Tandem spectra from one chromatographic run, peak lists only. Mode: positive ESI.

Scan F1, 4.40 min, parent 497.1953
Ion m/z: 127.015, 165.031, 179.047, 181.026, 182.029, 183.030, 195.042, 196.045, 197.046, 209.057, 283.109, 284.113, 313.120, 314.123, 315.126, 369.182, 370.186, 371.188, 439.129, 440.132, 441.133, 497.197
RA: 10, 8, 8, 21, 9, 6, 55, 29, 21, 5, 7, 9, 14, 27, 20, 17, 45, 48, 13, 73, 100, 86

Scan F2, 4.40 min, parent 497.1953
Ion m/z: 195.009, 369.151, 370.140, 371.131, 439.140, 440.102, 441.040
RA: 3, 3, 12, 6, 23, 100, 70

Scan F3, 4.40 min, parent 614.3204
Ion m/z: 105.056, 127.015, 153.014, 197.057, 216.247, 227.068, 229.896, 241.062, 245.093, 319.033, 327.401, 342.388, 385.898, 401.209, 527.217, 539.703, 555.650, 614.320
RA: 5, 22, 6, 10, 5, 100, 8, 8, 21, 6, 5, 5, 6, 92, 18, 6, 5, 5

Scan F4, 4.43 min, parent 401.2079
Ion m/z: 188.972, 241.153, 245.029, 301.193, 345.073
RA: 33, 5, 100, 3, 6

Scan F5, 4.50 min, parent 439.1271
Ion m/z: 164.932, 179.016, 194.950, 245.015, 259.087, 283.087, 297.072, 313.049, 382.974, 439.121
RA: 5, 2, 100, 2, 2, 8, 2, 94, 44, 28

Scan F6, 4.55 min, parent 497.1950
Ion m/z: 127.016, 165.031, 179.047, 181.026, 182.030, 195.042, 196.045, 197.046, 283.109, 284.112, 285.115, 313.120, 314.124, 315.126, 369.183, 370.186, 371.188, 385.070, 439.126, 440.132, 441.133, 497.197
RA: 8, 7, 6, 19, 6, 61, 31, 23, 5, 7, 5, 12, 21, 17, 16, 37, 49, 5, 11, 63, 100, 83

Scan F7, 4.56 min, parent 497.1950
Ion m/z: 194.958, 369.114, 370.128, 371.116, 439.112, 440.099, 441.045
RA: 3, 3, 10, 7, 21, 100, 91

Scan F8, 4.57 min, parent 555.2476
Ion m/z: 254.856, 429.103, 495.097, 496.101, 497.098, 527.229
RA: 3, 5, 29, 100, 85, 3

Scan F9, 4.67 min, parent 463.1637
Ion m/z: 189.013, 245.111, 253.172, 275.006, 313.190, 351.044, 407.070, 408.044
RA: 3, 3, 5, 23, 2, 12, 100, 2

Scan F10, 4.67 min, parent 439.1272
Ion m/z: 164.953, 195.010, 245.073, 258.982, 313.111, 383.044
RA: 4, 100, 2, 3, 23, 31

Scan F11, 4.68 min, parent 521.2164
Ion m/z: 94.013, 100.927, 102.965, 215.776, 245.230, 247.933, 303.167, 439.129, 440.125
RA: 44, 63, 47, 50, 62, 55, 100, 54, 64

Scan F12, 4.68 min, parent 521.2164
Ion m/z: 131.077, 196.206, 303.120, 369.202, 385.043, 387.044, 419.083, 438.257, 451.360, 452.046, 453.290, 461.085, 462.685, 463.438, 465.250, 476.946, 485.188, 489.518, 502.450, 503.301, 504.283, 512.490
RA: 16, 13, 100, 13, 24, 13, 15, 27, 26, 35, 41, 12, 17, 45, 20, 14, 15, 23, 30, 57, 18, 20

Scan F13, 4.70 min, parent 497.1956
Ion m/z: 165.031, 166.034, 167.036, 181.026, 189.031, 195.042, 196.045, 197.046, 245.094, 246.097, 247.099, 313.119, 314.123, 315.125, 369.181, 370.186, 371.188, 385.070, 439.129, 440.132, 441.133, 497.197
RA: 12, 4, 3, 4, 4, 100, 50, 42, 5, 5, 5, 3, 5, 5, 3, 8, 11, 4, 6, 43, 89, 54

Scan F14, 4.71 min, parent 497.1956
Ion m/z: 194.997, 195.996, 439.127, 440.135, 441.089
RA: 5, 2, 13, 70, 100

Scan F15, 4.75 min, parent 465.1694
Ion m/z: 147.117, 148.120, 163.016, 189.031, 245.094, 246.097, 275.008, 276.011, 277.013, 351.039, 352.043, 407.101, 408.106, 409.109, 465.170
RA: 7, 7, 2, 3, 3, 3, 39, 20, 7, 2, 4, 2, 7, 2, 100

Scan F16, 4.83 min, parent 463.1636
Ion m/z: 189.058, 245.088, 253.192, 274.999, 276.119, 350.982, 407.067, 408.100
RA: 4, 5, 5, 33, 2, 12, 100, 5

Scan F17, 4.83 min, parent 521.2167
Ion m/z: 111.040, 140.156, 181.064, 191.217, 222.886, 270.186, 295.195, 303.331, 335.331, 385.407, 389.186, 401.436, 421.175, 428.337, 445.010, 461.421, 463.239, 478.230, 485.383, 503.297, 504.258, 512.733
RA: 10, 20, 13, 17, 11, 13, 28, 86, 6, 30, 21, 12, 4, 24, 3, 4, 32, 12, 7, 100, 22, 16

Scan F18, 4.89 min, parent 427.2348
Ion m/z: 128.999, 221.219, 251.756, 267.085, 269.173, 287.305, 297.306, 315.231, 328.895, 333.394, 343.152, 352.892, 367.288, 369.193, 383.326, 385.332, 386.090, 393.225, 395.098, 409.111, 410.095, 418.896
RA: 8, 6, 7, 8, 100, 12, 6, 10, 26, 7, 23, 11, 18, 18, 7, 11, 8, 8, 10, 59, 25, 7

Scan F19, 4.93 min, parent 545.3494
Ion m/z: 184.066, 279.107, 285.129, 330.109, 391.129, 444.890, 447.241, 457.204, 468.494, 471.255, 484.963, 486.116, 487.324, 500.093, 508.549, 513.186, 515.426, 523.821, 526.686, 527.351, 528.194, 539.067
RA: 16, 14, 10, 11, 9, 11, 11, 12, 15, 15, 71, 25, 27, 100, 12, 16, 16, 16, 34, 92, 18, 13

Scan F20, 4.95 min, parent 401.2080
Ion m/z: 188.954, 240.997, 245.031, 301.052, 345.168
RA: 31, 6, 100, 5, 5

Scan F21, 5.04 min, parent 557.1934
Ion m/z: 244.956, 257.228, 297.289, 357.097, 369.214, 371.266, 372.265, 425.238, 459.226, 483.391, 497.225, 498.406, 499.229, 501.163, 502.176, 522.444, 538.489, 539.436, 540.387
RA: 2, 4, 2, 3, 4, 4, 3, 3, 2, 2, 2, 2, 4, 27, 2, 3, 12, 100, 42

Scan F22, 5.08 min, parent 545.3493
Ion m/z: 235.932, 283.046, 340.003, 357.117, 415.386, 425.191, 444.146, 447.351, 451.369, 457.398, 459.920, 463.375, 471.208, 485.095, 486.146, 487.149, 488.689, 500.154, 502.536, 526.531, 527.255, 528.222
RA: 36, 17, 22, 51, 21, 20, 16, 17, 28, 34, 17, 28, 28, 100, 18, 55, 53, 56, 15, 34, 95, 25

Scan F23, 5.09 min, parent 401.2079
Ion m/z: 188.925, 240.985, 245.014, 301.060, 345.153, 383.222
RA: 33, 6, 100, 5, 8, 3

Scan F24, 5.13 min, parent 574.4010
Ion m/z: 239.025, 292.735, 367.365, 428.410, 431.225, 433.475, 436.446, 486.851, 487.490, 488.199, 489.122, 490.048, 513.626, 516.053, 517.200, 532.969, 539.430, 543.702, 556.319, 557.259, 565.219, 565.902
RA: 5, 10, 5, 7, 13, 12, 5, 11, 19, 8, 8, 5, 5, 6, 6, 7, 7, 6, 15, 32, 100, 42

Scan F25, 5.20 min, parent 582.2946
Ion m/z: 184.159, 338.296, 394.339, 401.297, 402.257, 408.057, 420.270, 470.039, 481.186, 495.135, 522.060, 522.734, 524.060, 524.797, 526.086, 531.342, 535.760, 559.755, 563.519, 564.307, 565.317, 573.666
RA: 8, 3, 3, 4, 9, 3, 3, 3, 42, 100, 3, 4, 3, 3, 16, 11, 12, 4, 5, 23, 3, 4

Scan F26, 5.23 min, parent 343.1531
Ion m/z: 175.015, 227.047, 231.077, 240.235, 243.078, 257.058, 262.888, 282.241, 283.109, 287.068, 300.885, 313.122, 318.896
RA: 21, 33, 5, 3, 3, 6, 13, 5, 40, 100, 5, 4, 3

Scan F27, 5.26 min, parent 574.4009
Ion m/z: 233.091, 256.167, 288.791, 303.170, 359.295, 366.740, 416.362, 443.210, 465.046, 487.261, 488.123, 489.222, 493.811, 511.032, 513.542, 517.236, 518.222, 525.178, 532.378, 547.430, 555.717, 557.111
RA: 4, 6, 5, 4, 4, 7, 4, 4, 4, 48, 9, 12, 4, 5, 8, 10, 4, 5, 15, 3, 7, 100

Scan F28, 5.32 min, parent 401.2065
Ion m/z: 97.061, 125.915, 162.169, 178.867, 189.031, 191.112, 191.168, 245.093, 251.856, 258.000, 296.286, 307.176, 343.133, 344.133, 345.135, 361.083, 363.264, 401.208
RA: 3, 3, 3, 3, 17, 5, 3, 45, 3, 3, 3, 3, 4, 11, 33, 3, 3, 100

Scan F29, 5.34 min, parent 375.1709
Ion m/z: 263.047, 319.109, 375.172
RA: 43, 100, 64

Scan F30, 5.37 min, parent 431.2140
Ion m/z: 101.060, 189.031, 245.094, 263.047, 301.156, 319.109, 375.172, 431.219
RA: 2, 27, 100, 5, 13, 31, 62, 4

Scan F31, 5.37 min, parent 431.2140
Ion m/z: 245.055, 301.107, 313.119, 375.110
RA: 20, 14, 3, 100

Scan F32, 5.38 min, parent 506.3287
Ion m/z: 336.965, 375.173, 376.175, 377.178, 386.188, 419.211, 432.238, 433.241, 489.304
RA: 2, 6, 44, 63, 2, 3, 31, 100, 65

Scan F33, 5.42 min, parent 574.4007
Ion m/z: 418.356, 431.210, 441.036, 444.335, 485.366, 487.242, 488.305, 519.425, 527.923, 538.858, 556.641, 557.357, 563.514, 565.087, 566.123
RA: 2, 4, 2, 4, 3, 15, 8, 3, 4, 4, 26, 100, 5, 13, 5

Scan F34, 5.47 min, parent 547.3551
Ion m/z: 177.039, 213.055, 284.971, 309.068, 358.219, 403.487, 411.228, 427.242, 449.020, 459.288, 461.299, 472.366, 487.212, 488.377, 489.202, 503.147, 507.840, 511.449, 517.422, 528.442, 529.433, 530.350
RA: 4, 3, 8, 4, 3, 4, 4, 5, 11, 6, 3, 2, 100, 23, 5, 6, 3, 3, 3, 9, 27, 37

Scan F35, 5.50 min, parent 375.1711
Ion m/z: 263.047, 319.109, 375.172
RA: 44, 100, 64

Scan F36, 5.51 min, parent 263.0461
Ion m/z: 83.097, 105.082, 109.117, 121.044, 123.050, 133.110, 141.146, 149.113, 161.030, 165.073, 165.845, 174.952, 179.085, 183.090, 203.247, 205.170, 217.276, 218.235, 227.222, 234.185, 235.264, 245.263
RA: 3, 4, 7, 5, 9, 3, 4, 7, 4, 9, 3, 6, 3, 4, 14, 4, 4, 3, 3, 3, 4, 100

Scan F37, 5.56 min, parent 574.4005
Ion m/z: 135.020, 315.202, 322.288, 335.263, 367.261, 396.276, 404.352, 422.404, 487.368, 488.402, 489.293, 489.902, 499.105, 504.114, 513.341, 515.145, 517.261, 528.164, 539.216, 555.455, 556.364, 557.348
RA: 5, 5, 5, 6, 13, 12, 19, 6, 78, 37, 9, 7, 7, 7, 19, 11, 16, 8, 6, 6, 20, 100

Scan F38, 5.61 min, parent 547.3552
Ion m/z: 211.172, 245.276, 284.889, 347.226, 349.319, 357.310, 383.403, 411.263, 432.275, 448.932, 459.363, 462.278, 484.563, 486.007, 487.255, 488.328, 489.288, 528.119, 529.392, 530.389, 538.172, 538.824
RA: 4, 3, 6, 3, 4, 6, 3, 5, 4, 5, 5, 3, 4, 11, 100, 18, 6, 6, 38, 35, 5, 4

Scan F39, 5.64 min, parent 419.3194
Ion m/z: 162.010, 163.038, 191.014, 192.006, 208.190, 209.031, 372.248, 373.232, 400.230, 401.215
RA: 2, 7, 15, 16, 6, 100, 7, 12, 18, 30

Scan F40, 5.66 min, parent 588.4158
Ion m/z: 257.224, 401.155, 463.169, 479.876, 482.288, 487.160, 488.347, 489.862, 503.169, 525.300, 526.919, 528.206, 529.239, 544.422, 546.395, 552.386, 557.284, 569.620, 570.438, 571.483, 579.460, 580.320
RA: 14, 16, 44, 13, 13, 23, 17, 17, 21, 15, 14, 39, 20, 13, 14, 15, 22, 17, 100, 48, 19, 17

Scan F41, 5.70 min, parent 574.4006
Ion m/z: 122.139, 297.179, 325.157, 375.126, 425.280, 426.053, 431.213, 443.211, 472.880, 476.943, 486.256, 487.355, 488.371, 509.244, 516.322, 518.302, 539.406, 556.349, 557.326, 557.953, 564.853, 566.535
RA: 13, 10, 10, 12, 12, 16, 66, 9, 26, 19, 10, 100, 26, 11, 10, 9, 19, 69, 74, 11, 27, 30

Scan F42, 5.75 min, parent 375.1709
Ion m/z: 263.047, 319.109, 375.172
RA: 43, 100, 64

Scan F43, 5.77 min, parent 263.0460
Ion m/z: 86.100, 95.068, 105.008, 109.020, 135.122, 137.077, 147.164, 151.130, 161.075, 163.040, 164.936, 175.173, 177.101, 179.081, 183.107, 189.142, 205.216, 231.181, 235.089, 245.075, 245.881
RA: 3, 3, 2, 4, 6, 8, 4, 6, 5, 8, 4, 4, 4, 3, 6, 5, 4, 12, 6, 100, 4

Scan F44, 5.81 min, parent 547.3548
Ion m/z: 203.095, 375.250, 401.300, 417.202, 418.254, 431.325, 453.164, 459.183, 463.978, 475.394, 487.166, 488.173, 490.997, 511.200, 512.263, 528.118, 529.190, 530.210, 538.155, 538.800
RA: 2, 4, 4, 4, 3, 3, 2, 3, 2, 10, 100, 18, 4, 8, 5, 2, 21, 55, 54, 5

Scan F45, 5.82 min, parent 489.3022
Ion m/z: 319.108, 320.112, 321.115, 375.173, 376.176, 377.178, 391.795, 409.805, 432.236, 433.241
RA: 4, 15, 12, 10, 54, 100, 7, 3, 6, 19

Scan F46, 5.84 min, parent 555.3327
Ion m/z: 133.018, 167.051, 253.082, 313.246, 323.102, 325.197, 337.086, 343.251, 365.185, 423.295, 425.203, 457.236, 467.249, 487.325, 495.202, 506.617, 511.566, 512.375, 531.131, 537.369, 538.232, 546.695
RA: 15, 15, 15, 15, 26, 15, 13, 11, 11, 20, 31, 16, 11, 21, 26, 18, 12, 15, 12, 100, 43, 35

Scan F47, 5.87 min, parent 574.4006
Ion m/z: 156.921, 231.164, 267.043, 301.199, 319.239, 355.073, 411.335, 430.389, 431.262, 455.005, 475.787, 487.337, 488.304, 489.346, 492.229, 497.429, 521.253, 539.259, 554.181, 555.646, 556.297, 557.367
RA: 12, 8, 8, 10, 7, 16, 9, 14, 35, 10, 9, 50, 60, 7, 19, 6, 16, 21, 10, 22, 100, 56

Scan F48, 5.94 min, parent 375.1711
Ion m/z: 263.047, 319.109, 375.172
RA: 46, 100, 66

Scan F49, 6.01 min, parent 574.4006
Ion m/z: 207.845, 382.365, 397.282, 431.337, 445.159, 482.499, 486.297, 487.349, 488.340, 499.274, 518.158, 539.269, 557.381
RA: 4, 5, 3, 19, 5, 10, 14, 100, 54, 4, 2, 10, 5

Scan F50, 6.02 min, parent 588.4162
Ion m/z: 245.304, 346.351, 357.228, 471.104, 481.449, 485.889, 487.449, 488.309, 490.586, 501.363, 516.282, 525.422, 526.423, 528.349, 529.273, 530.785, 531.404, 547.313, 548.278, 569.074, 570.402, 571.554
RA: 18, 39, 18, 22, 37, 54, 57, 30, 25, 17, 18, 19, 31, 22, 75, 18, 49, 29, 46, 28, 100, 80

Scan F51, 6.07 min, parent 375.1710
Ion m/z: 263.047, 319.109, 375.172
RA: 43, 100, 61

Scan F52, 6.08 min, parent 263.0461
Ion m/z: 119.092, 135.057, 141.006, 149.001, 151.030, 153.185, 165.141, 189.218, 207.172, 220.959, 227.001, 245.202
RA: 3, 6, 2, 11, 11, 3, 7, 7, 2, 2, 3, 100

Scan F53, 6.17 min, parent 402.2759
Ion m/z: 85.025, 88.057, 127.172, 140.982, 166.021, 169.219, 181.099, 223.971, 245.060, 265.277, 271.290, 290.073, 304.711, 315.261, 339.104, 342.406, 343.160, 358.270, 360.869, 384.091, 385.122, 394.243
RA: 6, 50, 5, 6, 10, 6, 6, 10, 9, 7, 6, 8, 5, 11, 5, 13, 10, 5, 6, 39, 100, 19

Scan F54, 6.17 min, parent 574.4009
Ion m/z: 97.094, 134.850, 136.101, 145.987, 147.834, 163.069, 165.175, 189.788, 195.049, 221.886, 284.864, 311.766, 364.829, 380.852, 518.652, 568.078
RA: 82, 69, 75, 63, 63, 67, 76, 77, 79, 64, 68, 73, 100, 75, 68, 61

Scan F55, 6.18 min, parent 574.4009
Ion m/z: 389.373, 433.481, 444.316, 472.219, 472.971, 481.118, 481.946, 487.345, 488.366, 489.115, 490.100, 501.347, 511.203, 514.225, 515.692, 518.235, 529.416, 539.388, 555.548, 556.487, 557.334, 565.936
RA: 28, 19, 19, 29, 18, 48, 36, 24, 42, 37, 26, 25, 22, 45, 22, 24, 18, 27, 43, 100, 86, 18

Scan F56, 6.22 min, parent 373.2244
Ion m/z: 270.270, 296.009
RA: 100, 40

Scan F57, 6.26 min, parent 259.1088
Ion m/z: 203.047, 259.110
RA: 100, 56

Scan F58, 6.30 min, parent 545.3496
Ion m/z: 122.900, 183.955, 293.183, 339.141, 357.144, 370.459, 387.172, 415.118, 450.950, 456.244, 457.226, 469.153, 471.300, 485.072, 486.225, 487.212, 502.076, 502.932, 510.028, 527.292, 528.299, 536.186
RA: 12, 29, 23, 14, 20, 22, 12, 39, 19, 11, 14, 11, 24, 16, 35, 16, 19, 15, 15, 100, 80, 12

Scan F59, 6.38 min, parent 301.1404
Ion m/z: 106.065, 240.232, 245.079, 282.136, 301.143
RA: 1, 15, 1, 1, 100

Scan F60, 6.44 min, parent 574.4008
Ion m/z: 110.930, 131.119, 133.086, 177.112, 371.162, 414.373, 456.854
RA: 28, 30, 100, 57, 35, 29, 26

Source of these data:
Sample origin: Homo sapiens
MS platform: LTQ Velos ETD
Preparation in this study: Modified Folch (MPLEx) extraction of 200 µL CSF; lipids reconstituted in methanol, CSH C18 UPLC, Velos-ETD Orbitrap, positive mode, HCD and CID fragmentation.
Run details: method: lipidomics LC-MS/MS positive mode; material: cerebrospinal fluid; clinical group: undiagnosed disease patient or family member
Project: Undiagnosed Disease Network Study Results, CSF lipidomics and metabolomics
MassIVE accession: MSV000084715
